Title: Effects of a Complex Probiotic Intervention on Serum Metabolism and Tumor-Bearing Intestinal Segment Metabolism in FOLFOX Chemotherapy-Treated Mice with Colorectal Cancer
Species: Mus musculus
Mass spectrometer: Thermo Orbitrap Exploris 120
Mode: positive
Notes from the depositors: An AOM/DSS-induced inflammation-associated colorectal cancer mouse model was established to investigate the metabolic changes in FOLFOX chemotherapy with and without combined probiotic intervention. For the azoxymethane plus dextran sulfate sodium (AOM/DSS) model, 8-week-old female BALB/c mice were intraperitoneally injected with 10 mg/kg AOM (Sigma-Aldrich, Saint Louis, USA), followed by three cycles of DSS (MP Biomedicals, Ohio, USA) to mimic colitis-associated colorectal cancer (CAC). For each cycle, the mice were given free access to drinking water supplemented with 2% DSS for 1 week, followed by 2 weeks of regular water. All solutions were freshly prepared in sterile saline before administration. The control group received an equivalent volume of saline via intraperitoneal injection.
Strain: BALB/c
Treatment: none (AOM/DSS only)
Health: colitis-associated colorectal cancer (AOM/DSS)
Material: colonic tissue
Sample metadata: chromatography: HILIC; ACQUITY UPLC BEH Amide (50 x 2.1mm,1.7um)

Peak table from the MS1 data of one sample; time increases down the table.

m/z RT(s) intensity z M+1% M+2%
1015.674 115 1.2e6 1 77 -
578.330 115 1.1e6 - - -
327.141 115 9.5e5 - - -
506.323 115 9.4e5 - - -
574.316 115 9.0e5 - - -
342.176 115 6.0e5 - - -
732.394 115 5.4e5 - - -
171.055 115 3.9e5 - - -
395.178 115 3.7e5 - - -
367.055 115 2.9e5 - - -
302.207 115 2.9e5 - - -
392.105 115 2.8e5 - - -
408.082 115 2.3e5 - - -
764.420 115 9.2e5 - - -
124.086 115 7.4e5 - - -
312.216 115 4.8e5 - - -
119.035 115 2.5e5 - - -
566.427 116 1.6e6 - - -
586.354 116 8.7e5 - - -
532.279 116 8.2e5 - - -
945.668 116 4.0e5 - - -
584.472 116 2.2e5 - - -
341.304 116 2.0e5 - - -
502.291 117 1.3e6 - - -
138.043 117 1.2e6 - - -
798.439 117 1.2e6 - - -
332.096 117 1.1e6 - - -
516.306 117 1.0e6 - - -
267.133 117 1.0e6 - - -
772.385 117 8.0e5 - - -
430.353 117 7.0e5 - - -
518.263 117 6.9e5 - - -
518.359 117 4.2e5 - - -
351.078 117 2.1e5 - - -
217.154 117 1.6e6 - - -
544.316 117 1.4e6 - - -
516.341 117 7.8e5 - - -
285.083 117 5.7e5 - - -
485.234 117 4.9e5 - - -
377.145 117 3.0e5 - - -
113.071 117 2.8e5 - - -
211.039 117 2.2e5 - - -
329.025 117 2.2e5 - - -
395.079 117 2.1e5 - - -
381.126 117 2.1e5 - - -
540.412 118 1.5e6 - - -
722.374 118 1.3e6 1 47 -
478.328 118 1.3e6 1 31 -
560.337 118 1.3e6 1 30 -
772.422 118 1.1e6 - - -
492.345 118 7.9e5 - - -
490.292 118 7.4e5 - - -
275.142 118 6.5e5 - - -
532.318 118 4.6e5 - - -
170.117 118 4.0e5 - - -
188.128 118 2.9e5 - - -
411.057 118 2.9e5 - - -
138.054 118 2.5e5 - - -
570.457 118 2.3e5 - - -
736.573 118 1.8e5 - - -
732.554 118 1.6e5 - - -
380.130 118 1.6e5 - - -
226.159 118 1.1e5 - - -
492.249 119 1.1e6 - - -
436.281 119 3.8e5 - - -
139.050 119 9.0e4 - - -
506.301 119 1.4e6 - - -
402.321 119 9.8e5 - - -
171.149 119 9.3e5 - - -
349.096 119 9.1e5 - - -
288.217 119 5.4e5 - - -
756.392 119 4.7e5 - - -
358.259 119 4.1e5 - - -
510.293 119 3.9e5 - - -
137.053 119 2.9e5 - - -
390.161 119 2.6e5 - - -
784.582 119 1.8e5 - - -
291.091 119 1.7e5 - - -
431.130 119 1.4e5 - - -
725.558 119 1.4e5 - - -
135.003 119 1.3e5 - - -
409.198 119 9.7e4 - - -
452.313 120 1.2e6 - - -
128.143 120 8.0e5 - - -
107.049 120 6.1e5 - - -
357.188 120 2.9e5 - - -
111.091 120 2.6e5 - - -
179.118 120 2.4e5 - - -
291.048 120 1.2e5 - - -
269.103 120 1.2e5 - - -
370.146 120 1.1e5 - - -
302.063 120 1.1e5 - - -
278.222 120 1.0e5 - - -
492.284 121 1.3e6 - - -
708.394 121 1.0e6 - - -
500.251 121 6.6e5 - - -
484.277 121 5.6e5 - - -
128.082 121 5.2e5 - - -
382.146 121 4.9e5 - - -
422.303 121 3.9e5 - - -
